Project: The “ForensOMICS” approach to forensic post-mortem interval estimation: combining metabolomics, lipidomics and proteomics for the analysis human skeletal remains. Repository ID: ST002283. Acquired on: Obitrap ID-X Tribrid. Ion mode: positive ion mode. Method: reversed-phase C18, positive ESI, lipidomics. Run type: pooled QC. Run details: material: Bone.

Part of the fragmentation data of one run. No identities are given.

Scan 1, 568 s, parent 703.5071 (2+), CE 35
133.0856,"999"  147.3513,"143"  147.3609,"271"  147.3704,"136"  147.3804,"95"  155.0992,"96"  173.4624,"552"  177.1118,"434"  199.1245,"89"  221.1382,"193"  295.4755,"86"  309.1907,"101"  310.3370,"115"  317.2896,"85"  341.3405,"110"  385.3692,"124"  390.0085,"93"  415.9568,"90"  675.8140,"109"  696.9886,"91"  703.5046,"176"  775.5793,"96"

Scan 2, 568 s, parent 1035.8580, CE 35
108.8752,"493"  120.9936,"590"  225.0599,"755"  324.3891,"840"  616.4970,"999"  965.3559,"911"

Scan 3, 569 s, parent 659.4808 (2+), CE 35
117.0907,"156"  133.0856,"999"  147.3456,"66"  147.3554,"171"  147.3647,"103"  147.3748,"84"  173.4586,"447"  177.1118,"376"  178.1156,"66"  199.1248,"109"  221.1384,"145"  247.0055,"66"  249.8794,"71"  309.1908,"75"  353.2163,"78"  491.4311,"65"  613.7280,"69"  651.4685,"106"  856.5111,"76"  916.5659,"84"  948.7087,"71"  1125.9594,"74"

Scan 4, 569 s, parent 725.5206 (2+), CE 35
131.0703,"106"  133.0856,"999"  134.0892,"87"  173.4567,"785"  173.4662,"287"  177.1120,"442"  199.1249,"83"  221.1379,"226"  225.3944,"69"  251.0233,"73"  265.1639,"67"  266.8965,"71"  267.1605,"79"  274.4744,"71"  353.2171,"107"  397.2433,"84"  407.4818,"68"  431.4516,"81"  437.3688,"78"  717.0015,"112"  717.5102,"153"  1257.9059,"102"

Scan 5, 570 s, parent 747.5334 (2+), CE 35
131.0699,"92"  133.0856,"999"  134.0889,"89"  147.3562,"182"  147.3657,"111"  147.3763,"85"  173.4543,"115"  173.4636,"322"  177.1118,"629"  199.1247,"102"  221.1379,"243"  243.1506,"87"  341.3412,"162"  353.2183,"106"  385.3683,"123"  739.5206,"102"  747.5381,"173"  960.5901,"115"  1004.6167,"113"  1168.8499,"96"  1212.8707,"86"  1257.9030,"126"

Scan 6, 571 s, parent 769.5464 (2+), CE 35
131.0702,"81"  133.0856,"999"  173.4546,"420"  173.4641,"784"  177.1119,"582"  199.1247,"124"  221.1378,"232"  265.1639,"90"  283.1747,"105"  341.3406,"131"  353.2164,"122"  377.8071,"88"  385.3686,"134"  468.3757,"143"  470.3831,"100"  495.3958,"259"  496.3989,"212"  579.5251,"180"  580.5270,"285"  761.5353,"177"  916.5605,"86"  1036.7443,"83"

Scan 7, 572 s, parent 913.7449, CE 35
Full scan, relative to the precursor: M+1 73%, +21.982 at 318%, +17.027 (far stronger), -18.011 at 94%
95.0854,"839"  97.1009,"315"  105.0696,"407"  109.1012,"498"  123.0792,"368"  147.1167,"430"  150.0386,"419"  181.0675,"591"  313.8558,"482"  372.9846,"615"  450.0680,"579"  615.4931,"565"  617.2614,"525"  633.5035,"689"  703.1732,"587"  771.6111,"999"  852.7102,"590"

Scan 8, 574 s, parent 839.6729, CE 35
124.9995,"72"  184.0731,"999"

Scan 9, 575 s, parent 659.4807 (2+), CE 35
117.0906,"136"  122.3005,"48"  133.0856,"999"  134.0891,"55"  173.4574,"711"  173.4666,"148"  175.6541,"60"  177.1118,"347"  187.0790,"74"  199.1251,"90"  199.6264,"62"  221.1373,"187"  243.1496,"82"  265.1638,"98"  341.3402,"150"  429.7141,"75"  450.7765,"70"  642.4833,"82"  650.9682,"99"  666.8629,"83"  1081.8069,"86"

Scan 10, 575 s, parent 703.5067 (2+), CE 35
131.0700,"112"  133.0856,"999"  147.3464,"117"  147.3552,"281"  147.3656,"147"  147.3860,"83"  173.4598,"625"  177.1118,"446"  221.1375,"184"  221.8790,"89"  283.1750,"107"  341.3421,"187"  351.7676,"93"  353.2159,"99"  397.2403,"84"  460.9362,"96"  518.9177,"109"  679.4082,"90"  695.4948,"143"  828.5131,"102"  1212.8605,"121"  1222.9714,"102"

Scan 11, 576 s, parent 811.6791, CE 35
95.0853,"669"  97.1009,"378"  109.1009,"524"  161.1236,"365"  184.0729,"765"  227.1272,"979"  287.7843,"365"  292.6994,"403"  438.4579,"391"  445.7572,"380"  483.3719,"445"  484.3731,"379"  494.3919,"395"  496.4442,"406"  510.3899,"429"  511.9610,"356"  512.4012,"827"  537.4140,"417"  538.4195,"848"  555.4003,"627"  606.5505,"999"  776.6461,"942"

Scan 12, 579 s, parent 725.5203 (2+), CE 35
131.0700,"72"  133.0855,"999"  173.4574,"545"  173.4670,"144"  177.1117,"406"  199.1247,"88"  221.1377,"309"  229.6510,"66"  251.6635,"62"  309.1901,"145"  341.3412,"206"  353.2174,"80"  385.3678,"135"  717.5057,"143"  725.5219,"107"  872.5371,"81"  961.5969,"63"  1005.6215,"93"  1080.7926,"71"  1124.8125,"63"  1125.8270,"84"  1257.9015,"75"

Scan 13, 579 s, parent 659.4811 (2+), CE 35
117.0907,"180"  133.0856,"999"  173.4618,"812"  175.0968,"64"  177.1118,"558"  199.1250,"114"  221.1379,"320"  243.1504,"135"  265.1643,"71"  297.3140,"61"  305.0118,"66"  309.1888,"72"  341.3411,"167"  385.0739,"62"  400.8888,"66"  460.2836,"125"  564.7057,"78"  617.8734,"73"  642.4883,"108"  872.5374,"79"  1036.7675,"102"  1125.8309,"127"

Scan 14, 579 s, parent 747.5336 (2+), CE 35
131.0699,"80"  133.0856,"999"  161.1169,"59"  173.4551,"301"  173.4649,"330"  175.0965,"81"  177.1118,"381"  199.1255,"96"  221.1380,"200"  243.1514,"86"  287.6670,"60"  309.1899,"59"  341.3418,"94"  353.2165,"102"  385.3667,"73"  696.0787,"60"  739.5214,"100"  872.5428,"59"  916.5622,"82"  1168.8457,"62"  1213.8676,"86"  1301.9203,"61"

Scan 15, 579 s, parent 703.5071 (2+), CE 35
133.0856,"999"  134.0891,"80"  173.4536,"171"  173.4629,"747"  177.1118,"446"  199.1246,"73"  221.1382,"117"  309.1904,"120"  335.2208,"86"  341.3411,"149"  353.2166,"94"  385.3665,"104"  397.2454,"95"  686.5129,"124"  694.9935,"74"  695.4930,"107"  696.4322,"73"  703.4977,"76"  960.5934,"105"  1004.6277,"73"  1048.6351,"84"  1169.8580,"111"

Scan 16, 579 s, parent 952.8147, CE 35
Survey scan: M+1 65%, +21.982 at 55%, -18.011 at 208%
95.0853,"691"  109.1009,"753"  277.2155,"432"  351.2142,"858"  352.2175,"523"  491.3729,"484"  493.3868,"523"  495.4016,"683"  535.4305,"674"  536.4364,"452"  549.4868,"806"  577.5176,"917"  587.4681,"411"  601.5178,"423"  604.5388,"453"  606.5545,"819"  607.5578,"828"  616.5004,"451"  617.5057,"460"  619.5176,"415"  672.4869,"999"  719.5819,"525"

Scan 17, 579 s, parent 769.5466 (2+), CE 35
133.0856,"999"  147.3505,"88"  147.3610,"161"  173.4556,"181"  173.4654,"158"  175.0961,"116"  177.1118,"498"  199.1251,"169"  221.1380,"260"  265.1646,"93"  283.1742,"78"  297.3144,"72"  309.1905,"88"  341.3414,"181"  353.2174,"94"  385.3672,"147"  761.5309,"107"  769.5455,"160"  1004.6166,"96"  1048.6339,"93"  1301.9287,"79"  1345.9603,"76"

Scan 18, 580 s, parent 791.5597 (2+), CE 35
133.0857,"999"  161.1172,"142"  173.4563,"771"  173.4659,"400"  175.0959,"118"  177.1119,"458"  199.1256,"131"  221.1382,"345"  231.5166,"112"  247.4034,"113"  341.3418,"115"  490.3573,"131"  491.3720,"122"  493.3883,"967"  500.1432,"118"  519.4043,"183"  603.5342,"416"  637.3662,"110"  767.2704,"137"  783.0518,"141"  783.5526,"164"  1084.6058,"112"

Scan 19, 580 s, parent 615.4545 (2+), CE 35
117.0907,"92"  133.0856,"999"  173.4549,"263"  173.4644,"423"  177.1119,"544"  199.1254,"83"  221.1381,"314"  243.1516,"121"  283.1753,"80"  341.3409,"99"  397.2415,"106"  416.2578,"101"  598.4602,"105"  607.4415,"123"  608.3846,"99"  723.4344,"172"  740.4639,"139"  811.4879,"100"  872.5427,"116"  948.7162,"120"  993.7341,"89"  1036.7710,"103"

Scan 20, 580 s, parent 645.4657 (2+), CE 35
117.0906,"152"  133.0856,"999"  173.4596,"822"  175.0964,"74"  177.1117,"471"  178.1165,"75"  199.1252,"122"  221.1383,"168"  243.1508,"118"  265.1649,"67"  313.3093,"115"  341.2378,"70"  353.2150,"110"  357.3338,"87"  460.2845,"137"  578.9698,"72"  689.8811,"70"  767.4592,"77"  784.4856,"96"  920.6827,"72"  1053.7729,"85"  1096.7906,"86"

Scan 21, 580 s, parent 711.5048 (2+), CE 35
131.0701,"106"  133.0857,"999"  147.3539,"143"  147.3627,"114"  147.3729,"83"  173.4619,"399"  175.0963,"87"  177.1120,"446"  199.1246,"102"  221.1383,"247"  265.1642,"76"  313.3091,"117"  353.2182,"115"  357.3366,"88"  703.4937,"124"  711.5056,"162"  873.5483,"76"  1052.7671,"103"  1096.7891,"92"  1184.8302,"77"  1185.8386,"81"  1421.4624,"77"

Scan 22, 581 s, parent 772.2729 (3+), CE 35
167.0553,"155"  173.4562,"140"  173.4656,"94"  177.1119,"93"  221.0841,"726"  225.0426,"686"  227.0217,"73"  239.0946,"999"  281.0508,"147"  295.1028,"607"  299.0613,"621"  313.1138,"78"  341.3410,"49"  355.0702,"100"  369.1223,"666"  385.3680,"63"  443.1408,"61"  755.5860,"389"  772.2719,"51"  965.5464,"48"

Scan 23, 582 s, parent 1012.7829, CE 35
108.9804,"26"  114.0423,"24"  133.0856,"116"  188.9632,"43"  191.1614,"28"  217.7694,"32"  228.0496,"32"  313.0695,"41"  353.4268,"39"  435.2731,"54"  435.3060,"40"  575.5010,"52"  603.5339,"48"  892.5278,"40"  924.6976,"177"  934.9340,"40"  1012.7815,"999"

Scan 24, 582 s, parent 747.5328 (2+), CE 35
131.0699,"83"  133.0855,"999"  173.4570,"374"  173.4662,"113"  177.1117,"487"  199.1250,"125"  221.1379,"299"  243.1510,"90"  309.1902,"74"  327.2017,"68"  341.3414,"195"  353.2170,"80"  385.3682,"125"  397.2431,"108"  441.2690,"62"  739.0194,"85"  739.5219,"96"  916.5687,"64"  960.5941,"88"  1081.7948,"65"  1169.8451,"69"  1213.8667,"64"

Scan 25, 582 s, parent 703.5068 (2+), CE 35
133.0856,"999"  173.4587,"744"  177.1118,"407"  199.1247,"106"  207.6376,"71"  221.1380,"242"  229.6506,"87"  341.3412,"146"  353.2169,"114"  385.3680,"75"  686.5111,"82"  694.9918,"61"  828.5131,"64"  852.0251,"58"  899.5399,"79"  900.5443,"60"  916.5672,"60"  961.5909,"61"  1004.6212,"87"  1069.8278,"60"  1124.8197,"91"  1125.8239,"116"

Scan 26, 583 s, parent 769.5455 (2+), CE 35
133.0856,"999"  147.3504,"88"  147.3602,"152"  161.1168,"95"  173.4611,"391"  177.1118,"601"  199.1251,"112"  221.1381,"213"  309.1913,"96"  341.3413,"188"  353.2167,"81"  385.3688,"128"  397.2427,"91"  617.3733,"77"  761.5330,"183"  769.5426,"191"  872.5436,"105"  960.5893,"84"  1048.6423,"82"  1092.6709,"69"  1169.8507,"110"  1257.8987,"104"

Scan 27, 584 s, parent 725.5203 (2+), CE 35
131.0702,"81"  133.0856,"999"  155.0990,"68"  173.4544,"247"  173.4640,"546"  177.1117,"564"  199.1248,"143"  221.1378,"255"  251.6641,"72"  265.1640,"66"  341.3417,"144"  353.2170,"117"  385.3699,"122"  397.2413,"88"  717.0087,"81"  828.5148,"61"  872.5431,"116"  1036.7736,"67"  1081.8004,"109"  1124.8320,"84"  1125.8113,"74"  1168.8455,"111"

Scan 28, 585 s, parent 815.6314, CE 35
124.9996,"58"  184.0731,"999"  815.6396,"78"

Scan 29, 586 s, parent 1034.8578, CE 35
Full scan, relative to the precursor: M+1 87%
107.0851,"260"  110.0594,"257"  113.0939,"263"  121.1010,"310"  133.0855,"651"  135.1167,"297"  137.9100,"336"  162.0705,"296"  182.0369,"351"  210.1174,"352"  249.0102,"395"  601.5196,"536"  603.5344,"999"

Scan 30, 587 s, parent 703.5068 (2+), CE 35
131.0700,"69"  133.0856,"999"  147.3571,"125"  173.4600,"289"  177.1118,"537"  199.1247,"97"  221.1380,"261"  229.6515,"87"  265.1638,"116"  309.1904,"96"  335.2190,"159"  341.3413,"122"  353.2170,"95"  385.3675,"103"  695.4958,"69"  828.5120,"73"  916.5698,"96"  960.5942,"72"  1036.7687,"74"  1037.7734,"67"  1080.7965,"81"  1125.8259,"92"
